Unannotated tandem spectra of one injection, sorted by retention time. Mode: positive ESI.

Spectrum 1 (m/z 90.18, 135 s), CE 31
-----
58.07(0.03)
59.11(0.03)
60.71(0.08)
61.39(0.19)
62.09(0.50)
72.04(1.00)
73.15(0.02)
90.05(0.02)
-----

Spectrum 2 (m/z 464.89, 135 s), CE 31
-----
161.19(0.04)
189.07(0.11)
286.22(0.04)
317.31(0.04)
395.28(0.06)
395.92(0.04)
400.43(0.04)
409.39(0.07)
438.15(0.05)
444.21(1.00)
446.31(0.07)
447.17(0.03)
452.87(0.36)
457.20(0.04)
-----

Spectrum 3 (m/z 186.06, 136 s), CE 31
-----
110.08(0.67)
111.10(0.08)
123.12(0.18)
125.17(0.08)
139.14(0.16)
140.18(0.17)
143.04(0.11)
149.15(0.11)
151.20(0.10)
157.02(0.20)
167.09(1.00)
168.24(0.44)
169.01(0.71)
170.10(0.32)
-----

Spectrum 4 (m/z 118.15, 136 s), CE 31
-----
72.10(1.00)
100.10(0.01)
-----

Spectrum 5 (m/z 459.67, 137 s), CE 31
-----
156.06(0.47)
358.38(0.05)
368.11(0.39)
369.12(0.05)
377.19(0.13)
395.49(0.05)
412.39(0.10)
413.27(0.06)
427.16(0.13)
427.77(0.07)
443.11(0.33)
446.18(0.44)
450.51(1.00)
459.86(0.06)
-----

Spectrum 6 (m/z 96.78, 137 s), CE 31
-----
55.23(0.35)
67.23(0.06)
69.08(0.72)
70.19(0.02)
79.17(1.00)
81.53(0.02)
97.06(0.08)
-----

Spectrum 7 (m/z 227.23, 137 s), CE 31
-----
100.16(0.07)
117.21(0.02)
209.18(1.00)
210.27(0.05)
-----

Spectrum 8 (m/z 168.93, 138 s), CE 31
-----
95.11(0.02)
107.20(0.08)
109.17(0.04)
122.26(0.03)
123.15(0.15)
125.06(0.03)
126.10(0.02)
136.02(0.02)
136.98(0.28)
140.16(0.05)
141.18(0.30)
150.23(0.14)
151.08(1.00)
152.16(0.04)
-----

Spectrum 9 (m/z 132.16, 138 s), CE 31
-----
86.15(1.00)
-----

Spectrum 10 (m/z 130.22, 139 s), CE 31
-----
57.19(0.16)
72.11(0.01)
74.13(1.00)
75.17(0.03)
84.10(0.05)
102.10(0.03)
111.10(0.02)
112.06(0.03)
113.11(0.02)
130.18(0.49)
-----

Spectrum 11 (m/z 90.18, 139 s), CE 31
-----
61.39(0.23)
62.02(0.49)
72.05(1.00)
73.17(0.03)
-----

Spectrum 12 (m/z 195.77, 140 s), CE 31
-----
89.12(0.02)
133.16(0.03)
137.19(0.02)
151.06(0.05)
152.11(0.17)
153.09(0.56)
154.11(0.07)
163.91(1.00)
167.07(0.03)
168.17(0.02)
177.01(0.07)
178.07(0.08)
178.97(0.02)
181.70(0.02)
-----

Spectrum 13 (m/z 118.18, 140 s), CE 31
-----
72.11(1.00)
-----

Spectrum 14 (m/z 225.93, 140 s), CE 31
-----
105.12(0.13)
147.07(0.15)
165.10(0.14)
166.15(0.14)
169.33(0.18)
181.05(0.20)
182.13(0.24)
183.11(0.17)
193.08(0.09)
194.13(0.10)
197.24(0.25)
207.09(0.33)
208.09(0.48)
209.16(1.00)
-----

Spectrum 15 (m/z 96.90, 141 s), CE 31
-----
55.20(0.39)
67.20(0.06)
68.21(0.13)
69.17(0.66)
78.60(0.05)
79.22(1.00)
97.04(0.14)
-----

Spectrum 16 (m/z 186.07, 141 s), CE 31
-----
85.13(0.08)
110.09(0.65)
123.17(0.17)
126.19(0.10)
139.10(0.17)
140.11(0.11)
149.07(0.10)
151.12(0.08)
153.11(0.08)
157.06(0.22)
167.06(1.00)
168.20(0.37)
169.06(0.72)
169.98(0.20)
-----

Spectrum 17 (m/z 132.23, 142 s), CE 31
-----
86.14(1.00)
-----

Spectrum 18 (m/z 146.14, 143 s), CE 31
-----
85.12(1.00)
86.12(0.15)
99.06(0.16)
100.17(0.05)
101.09(0.01)
102.14(0.01)
103.16(0.05)
118.17(0.05)
127.06(0.92)
128.09(0.18)
129.05(0.07)
146.12(0.02)
-----

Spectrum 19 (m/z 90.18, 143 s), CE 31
-----
57.97(0.03)
59.28(0.03)
60.26(0.04)
61.53(0.41)
62.15(0.41)
72.14(1.00)
73.12(0.03)
90.35(0.02)
-----

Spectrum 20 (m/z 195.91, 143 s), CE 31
-----
133.08(0.01)
151.11(0.02)
154.15(0.02)
163.99(1.00)
177.19(0.03)
178.08(0.03)
179.12(0.01)
181.86(0.02)
-----

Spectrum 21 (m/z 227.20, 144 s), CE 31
-----
100.14(0.06)
117.24(0.02)
209.17(1.00)
210.16(0.03)
-----

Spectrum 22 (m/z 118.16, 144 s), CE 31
-----
72.11(1.00)
100.06(0.01)
-----

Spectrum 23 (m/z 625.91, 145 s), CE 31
-----
267.20(0.06)
306.26(0.05)
325.08(0.04)
363.20(0.06)
480.25(0.70)
481.25(0.13)
521.28(0.03)
542.08(0.07)
557.30(0.04)
575.21(1.00)
576.30(0.25)
603.19(0.04)
608.16(0.03)
617.01(0.24)
-----

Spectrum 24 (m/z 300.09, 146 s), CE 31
-----
283.12(1.00)
-----

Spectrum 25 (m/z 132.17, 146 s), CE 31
-----
86.17(1.00)
-----

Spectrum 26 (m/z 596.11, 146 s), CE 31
-----
341.30(0.04)
403.88(0.07)
438.33(0.04)
452.30(0.11)
452.93(0.06)
460.59(1.00)
487.93(0.49)
488.95(0.06)
492.99(0.09)
501.91(0.80)
503.02(0.07)
525.92(0.18)
526.95(0.04)
583.35(0.05)
-----

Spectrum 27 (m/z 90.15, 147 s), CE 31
-----
57.17(0.01)
58.08(0.02)
60.81(0.05)
61.62(0.34)
62.23(0.32)
72.11(1.00)
73.16(0.03)
90.22(0.02)
-----

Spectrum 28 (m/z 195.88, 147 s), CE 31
-----
70.22(0.01)
89.14(0.02)
133.19(0.02)
149.13(0.01)
151.00(0.03)
153.09(0.02)
154.08(0.02)
163.93(1.00)
167.04(0.02)
168.10(0.01)
177.03(0.05)
178.05(0.06)
179.03(0.02)
181.62(0.02)
-----

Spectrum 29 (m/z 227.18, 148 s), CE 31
-----
100.14(0.06)
117.20(0.02)
209.18(1.00)
210.25(0.02)
-----

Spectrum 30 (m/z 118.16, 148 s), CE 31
-----
72.13(1.00)
-----

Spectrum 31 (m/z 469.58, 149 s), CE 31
-----
161.15(0.04)
189.04(0.12)
286.16(0.04)
317.18(0.04)
398.44(0.03)
402.45(0.11)
407.20(0.03)
416.20(0.04)
442.79(0.04)
446.29(0.06)
448.85(1.00)
449.84(0.04)
457.33(0.17)
457.94(0.12)
-----

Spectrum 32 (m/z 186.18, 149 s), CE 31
-----
110.18(0.65)
111.20(0.11)
123.11(0.23)
126.14(0.16)
127.15(0.15)
139.17(0.21)
140.16(0.16)
143.03(0.14)
150.99(0.14)
157.03(0.29)
167.05(1.00)
168.24(0.52)
169.06(0.90)
170.02(0.27)
-----

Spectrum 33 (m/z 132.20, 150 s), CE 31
-----
86.14(1.00)
-----

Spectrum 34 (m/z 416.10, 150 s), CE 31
-----
340.25(0.02)
343.12(0.04)
353.19(0.01)
399.01(1.00)
-----

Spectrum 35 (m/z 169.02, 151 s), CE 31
-----
151.16(1.00)
-----

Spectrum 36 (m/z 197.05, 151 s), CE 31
-----
70.15(0.03)
124.13(0.06)
141.21(0.02)
150.10(0.01)
151.12(0.08)
152.22(0.02)
164.00(0.05)
165.09(0.02)
169.21(0.11)
178.18(0.13)
179.08(1.00)
180.12(0.03)
-----

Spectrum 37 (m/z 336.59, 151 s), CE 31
-----
266.21(0.06)
278.10(0.22)
290.18(0.13)
291.16(0.19)
292.14(0.10)
293.20(0.13)
294.23(0.11)
295.22(1.00)
304.27(0.07)
309.22(0.13)
310.14(0.07)
318.29(0.24)
319.23(0.25)
320.23(0.09)
-----

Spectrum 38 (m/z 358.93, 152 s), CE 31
-----
190.08(0.87)
191.17(1.00)
194.06(0.09)
220.09(0.04)
302.15(0.04)
328.08(0.18)
329.13(0.40)
330.16(0.35)
340.30(0.08)
341.18(0.62)
342.17(0.54)
346.83(0.04)
348.17(0.05)
359.15(0.05)
-----

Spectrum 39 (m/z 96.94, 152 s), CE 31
-----
55.12(1.00)
67.21(0.09)
68.95(0.74)
79.07(0.56)
97.22(0.12)
-----

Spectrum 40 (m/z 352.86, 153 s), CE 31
-----
162.10(0.15)
201.98(0.15)
204.09(0.09)
214.03(0.18)
215.07(0.18)
216.10(0.22)
217.16(0.08)
294.04(0.50)
308.19(0.15)
311.19(1.00)
312.28(0.10)
325.09(0.08)
335.21(0.14)
336.22(0.08)
-----

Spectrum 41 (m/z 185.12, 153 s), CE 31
-----
110.08(1.00)
111.14(0.01)
138.95(0.01)
157.07(0.02)
166.22(0.02)
167.09(0.26)
-----

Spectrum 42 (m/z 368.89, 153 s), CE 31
-----
110.10(0.06)
185.07(1.00)
281.36(0.01)
341.17(0.05)
350.27(0.02)
351.40(0.02)
-----

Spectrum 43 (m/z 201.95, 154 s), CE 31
-----
102.19(0.07)
111.19(0.06)
129.11(0.12)
142.12(0.13)
143.09(0.10)
155.05(0.05)
156.17(0.10)
157.00(0.05)
159.09(1.00)
160.15(0.16)
169.00(0.06)
183.05(0.22)
184.14(0.38)
185.15(0.27)
-----

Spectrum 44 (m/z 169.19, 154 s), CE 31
-----
139.17(0.01)
150.10(0.18)
151.10(1.00)
152.19(0.04)
-----

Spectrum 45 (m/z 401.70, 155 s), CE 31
-----
251.24(0.28)
308.97(0.40)
330.25(0.28)
341.23(0.30)
342.26(0.28)
354.44(0.25)
355.30(0.37)
356.16(0.33)
357.15(0.54)
358.17(0.32)
360.21(0.62)
383.19(0.58)
384.16(0.84)
385.15(1.00)
-----

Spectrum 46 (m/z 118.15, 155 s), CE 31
-----
72.13(1.00)
-----

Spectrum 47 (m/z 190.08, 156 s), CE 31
-----
144.09(0.07)
162.08(0.02)
172.02(1.00)
173.10(0.06)
190.07(0.23)
-----

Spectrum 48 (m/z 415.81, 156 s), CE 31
-----
327.22(0.06)
329.30(0.05)
337.90(0.09)
343.29(0.08)
355.01(0.14)
356.00(1.00)
372.10(0.06)
384.37(0.07)
385.34(0.07)
386.07(0.05)
396.38(0.06)
397.17(0.39)
398.13(0.45)
399.08(0.27)
-----

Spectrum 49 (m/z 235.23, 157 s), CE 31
-----
86.14(1.00)
87.11(0.04)
-----

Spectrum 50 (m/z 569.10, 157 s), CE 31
-----
223.11(1.00)
224.19(0.11)
419.46(0.03)
447.31(0.06)
510.85(0.11)
511.85(0.07)
516.82(0.14)
524.61(0.03)
535.76(0.09)
536.38(0.03)
546.34(0.07)
548.43(0.07)
557.00(0.12)
558.00(0.04)
-----

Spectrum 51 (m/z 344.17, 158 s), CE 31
-----
327.22(1.00)
-----

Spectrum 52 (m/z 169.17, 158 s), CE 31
-----
141.20(0.01)
150.21(0.20)
151.12(1.00)
152.15(0.02)
-----

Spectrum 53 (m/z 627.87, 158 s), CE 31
-----
201.10(0.31)
229.04(0.22)
260.34(0.12)
430.04(0.27)
556.38(0.49)
558.30(0.22)
569.11(0.12)
578.80(0.26)
582.19(0.34)
602.72(0.17)
612.62(0.14)
613.79(0.14)
614.70(0.35)
618.91(1.00)
-----

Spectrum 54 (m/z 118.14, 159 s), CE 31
-----
72.14(1.00)
-----

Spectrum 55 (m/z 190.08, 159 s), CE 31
-----
144.05(0.08)
145.13(0.01)
162.17(0.02)
171.99(1.00)
172.98(0.09)
190.03(0.24)
-----

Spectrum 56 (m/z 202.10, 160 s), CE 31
-----
154.06(0.04)
155.09(0.26)
156.03(1.00)
157.07(0.05)
184.02(0.03)
185.08(0.10)
-----

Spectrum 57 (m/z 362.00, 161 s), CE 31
-----
344.09(1.00)
-----

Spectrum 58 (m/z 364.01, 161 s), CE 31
-----
345.13(0.51)
346.11(1.00)
-----

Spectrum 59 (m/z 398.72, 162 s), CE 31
-----
154.11(0.27)
156.17(0.35)
180.17(0.35)
200.22(0.36)
312.13(0.32)
333.96(0.41)
352.34(1.00)
353.85(0.33)
362.41(0.27)
367.28(0.39)
369.15(0.32)
380.62(0.57)
381.30(0.92)
382.08(0.60)
-----

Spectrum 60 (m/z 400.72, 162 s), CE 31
-----
154.07(0.09)
155.22(0.03)
156.20(0.07)
200.05(1.00)
201.02(0.25)
202.10(0.64)
285.89(0.03)
331.33(0.05)
338.25(0.03)
341.38(0.04)
368.05(0.02)
381.98(0.07)
383.20(0.10)
383.97(0.02)
-----

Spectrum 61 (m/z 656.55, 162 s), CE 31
-----
245.07(0.05)
563.20(0.05)
569.41(0.05)
591.19(0.06)
595.49(0.32)
623.50(0.08)
627.71(0.05)
630.35(0.04)
638.71(0.03)
642.96(0.04)
644.07(0.15)
644.83(1.00)
645.71(0.06)
647.62(0.13)
-----

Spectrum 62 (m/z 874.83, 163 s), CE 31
-----
663.82(0.28)
664.54(0.26)
691.20(0.16)
793.71(0.49)
817.75(0.22)
823.20(1.00)
825.84(0.17)
829.20(0.20)
830.33(0.25)
831.08(0.25)
836.51(0.52)
853.33(0.21)
862.76(0.50)
863.41(0.30)
-----

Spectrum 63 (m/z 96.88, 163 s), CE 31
-----
55.24(0.32)
66.93(0.03)
68.15(0.10)
69.15(0.93)
79.15(1.00)
80.32(0.03)
97.16(0.09)
-----

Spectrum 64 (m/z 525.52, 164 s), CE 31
-----
156.10(0.04)
181.17(0.05)
217.20(0.11)
245.05(0.25)
319.28(0.04)
416.20(0.04)
427.28(0.07)
476.59(0.13)
483.89(1.00)
500.09(0.04)
511.50(0.59)
512.24(0.09)
514.71(0.21)
515.77(0.14)
-----

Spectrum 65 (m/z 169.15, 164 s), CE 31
-----
123.16(0.01)
141.13(0.02)
150.17(0.38)
151.10(1.00)
152.19(0.07)
-----

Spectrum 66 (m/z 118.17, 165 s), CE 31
-----
72.11(1.00)
-----

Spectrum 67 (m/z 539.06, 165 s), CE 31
-----
377.18(1.00)
-----

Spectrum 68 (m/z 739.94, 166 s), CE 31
-----
235.16(0.25)
263.03(0.23)
569.66(0.15)
644.66(1.00)
645.39(0.35)
663.94(0.20)
664.69(0.12)
669.89(0.38)
674.24(0.90)
675.19(0.19)
681.54(0.54)
682.42(0.12)
687.30(0.25)
730.45(0.12)
-----

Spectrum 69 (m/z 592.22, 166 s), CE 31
-----
235.18(0.29)
263.02(0.26)
426.30(0.10)
430.02(0.10)
431.18(0.08)
434.88(0.11)
448.60(0.12)
449.21(0.12)
483.90(1.00)
504.16(0.09)
511.53(0.26)
512.64(0.12)
552.92(0.10)
569.28(0.13)
-----

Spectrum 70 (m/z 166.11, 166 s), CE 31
-----
119.19(0.03)
120.10(0.91)
121.09(0.03)
123.06(0.11)
132.15(0.03)
133.09(0.18)
134.02(0.08)
134.94(0.07)
136.01(0.02)
137.04(0.07)
138.17(0.34)
147.07(0.07)
148.92(1.00)
151.09(0.02)
-----

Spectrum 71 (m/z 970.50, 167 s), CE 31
-----
896.80(0.22)
921.06(0.18)
926.12(0.55)
929.65(0.57)
930.36(0.23)
937.39(0.21)
939.80(0.17)
940.72(0.42)
943.85(1.00)
944.74(0.16)
947.30(0.25)
954.27(0.21)
957.78(0.36)
959.61(0.30)
-----

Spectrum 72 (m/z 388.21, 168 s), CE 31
-----
371.15(1.00)
-----

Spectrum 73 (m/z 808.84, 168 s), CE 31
-----
708.73(0.11)
768.94(0.22)
774.84(0.21)
776.86(0.14)
781.05(0.13)
783.90(0.45)
786.66(1.00)
787.54(0.19)
789.49(0.23)
790.13(0.16)
795.15(0.20)
796.10(0.14)
797.01(0.17)
798.04(0.16)
-----

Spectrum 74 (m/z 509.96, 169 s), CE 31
-----
177.14(0.25)
178.10(0.03)
205.03(0.25)
206.12(0.03)
333.09(0.14)
350.21(0.04)
449.33(0.03)
450.37(0.03)
454.46(0.94)
458.74(1.00)
493.08(0.06)
495.59(0.03)
496.83(0.03)
501.14(0.15)
-----

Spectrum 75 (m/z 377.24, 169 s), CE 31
-----
243.09(1.00)
244.13(0.12)
334.24(0.01)
359.15(0.13)
360.16(0.03)
-----

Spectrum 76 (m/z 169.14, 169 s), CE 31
-----
141.18(0.02)
150.18(0.27)
151.14(1.00)
-----

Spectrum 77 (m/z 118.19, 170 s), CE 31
-----
72.10(1.00)
100.03(0.01)
-----

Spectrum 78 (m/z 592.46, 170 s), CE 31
-----
217.03(0.06)
245.01(0.15)
416.26(0.05)
483.86(0.08)
526.77(0.06)
527.52(0.05)
531.43(0.22)
546.24(0.05)
553.28(0.05)
559.33(1.00)
563.25(0.11)
576.81(0.04)
579.13(0.31)
583.44(0.40)
-----

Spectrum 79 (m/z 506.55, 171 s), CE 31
-----
177.10(0.19)
178.19(0.03)
205.01(0.23)
206.10(0.03)
333.13(0.12)
350.10(0.02)
449.31(0.05)
450.95(1.00)
455.25(0.61)
488.36(0.04)
489.32(0.02)
492.14(0.03)
494.99(0.03)
497.54(0.07)
-----

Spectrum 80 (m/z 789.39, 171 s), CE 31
-----
536.06(0.17)
673.24(0.15)
674.23(0.21)
691.32(0.18)
702.15(0.26)
707.69(0.18)
708.30(0.35)
743.65(0.22)
745.28(0.28)
750.79(0.15)
751.69(0.15)
760.90(0.14)
771.86(0.14)
777.75(1.00)
-----

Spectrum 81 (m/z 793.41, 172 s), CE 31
-----
377.11(0.38)
448.25(0.19)
476.16(0.26)
644.74(0.98)
645.48(0.20)
664.07(0.15)
681.54(0.19)
687.37(0.23)
736.40(0.29)
739.81(1.00)
755.44(0.68)
756.22(0.16)
768.17(0.24)
779.91(0.25)
-----

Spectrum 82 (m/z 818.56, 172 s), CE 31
-----
478.19(0.11)
559.19(0.16)
577.23(0.13)
630.29(0.15)
644.70(0.61)
681.62(0.20)
687.27(0.09)
755.14(0.21)
755.80(0.37)
763.55(0.15)
764.48(0.08)
768.39(1.00)
793.34(0.40)
794.03(0.28)
-----

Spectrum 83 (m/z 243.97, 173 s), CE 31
-----
198.09(1.00)
199.09(0.01)
226.91(0.06)
-----

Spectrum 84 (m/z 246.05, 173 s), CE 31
-----
198.02(0.01)
199.18(0.12)
200.04(1.00)
201.01(0.06)
227.90(0.02)
228.96(0.10)
-----

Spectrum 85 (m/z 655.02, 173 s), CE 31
-----
478.19(0.05)
483.91(0.18)
511.50(0.04)
552.47(0.04)
559.12(0.07)
577.16(0.08)
595.36(0.07)
611.35(0.05)
614.69(0.06)
623.61(0.03)
627.71(0.05)
630.25(0.06)
631.22(0.04)
644.87(1.00)
-----

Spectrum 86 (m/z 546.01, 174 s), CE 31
-----
173.23(0.12)
201.12(0.10)
442.44(0.10)
476.70(0.19)
478.19(0.17)
483.92(1.00)
499.08(0.15)
502.33(0.15)
511.52(0.70)
515.92(0.78)
521.97(0.48)
525.54(0.34)
532.59(0.36)
536.21(0.47)
-----

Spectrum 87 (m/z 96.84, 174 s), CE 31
-----
55.16(0.22)
67.13(0.09)
67.95(0.05)
69.12(0.79)
79.10(1.00)
-----

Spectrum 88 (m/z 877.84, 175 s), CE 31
-----
517.88(0.40)
665.68(0.36)
693.24(0.59)
693.92(0.31)
717.09(0.58)
726.26(1.00)
726.99(0.39)
791.57(0.77)
792.26(0.59)
824.84(0.59)
830.95(0.60)
832.38(0.35)
840.57(0.31)
863.17(0.33)
-----

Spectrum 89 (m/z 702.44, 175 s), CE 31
-----
518.01(0.11)
567.62(0.05)
600.01(0.07)
641.65(0.07)
649.32(0.07)
664.43(0.10)
665.30(1.00)
666.15(0.52)
667.14(0.07)
678.81(0.08)
682.49(0.15)
684.34(0.17)
687.26(0.08)
693.25(0.08)
-----

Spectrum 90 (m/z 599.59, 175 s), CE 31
-----
217.14(0.08)
245.10(0.15)
359.24(0.04)
416.22(0.06)
533.85(0.05)
538.48(0.25)
562.55(0.08)
563.38(0.07)
568.76(1.00)
570.66(0.05)
586.13(0.28)
586.90(0.05)
590.05(0.05)
590.67(0.38)
-----

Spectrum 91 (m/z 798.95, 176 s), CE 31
-----
550.07(0.20)
606.58(0.14)
673.34(0.14)
674.30(0.15)
691.15(0.15)
711.07(0.15)
711.70(0.16)
717.35(0.62)
739.21(0.17)
752.62(0.14)
754.67(0.25)
760.35(0.25)
783.52(0.14)
787.17(1.00)
-----

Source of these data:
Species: Rattus norvegicus
MS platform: Thermo Q Exactive Orbitrap
Sample: method: positive mode, reversed phase C18-PFP; material: brain tissue; chromatography: Reversed phase; ACE Excel 2 C18-PFP (100 x 2.1mm, 2um)
Study: Cocaine administration and withdrawal
Repository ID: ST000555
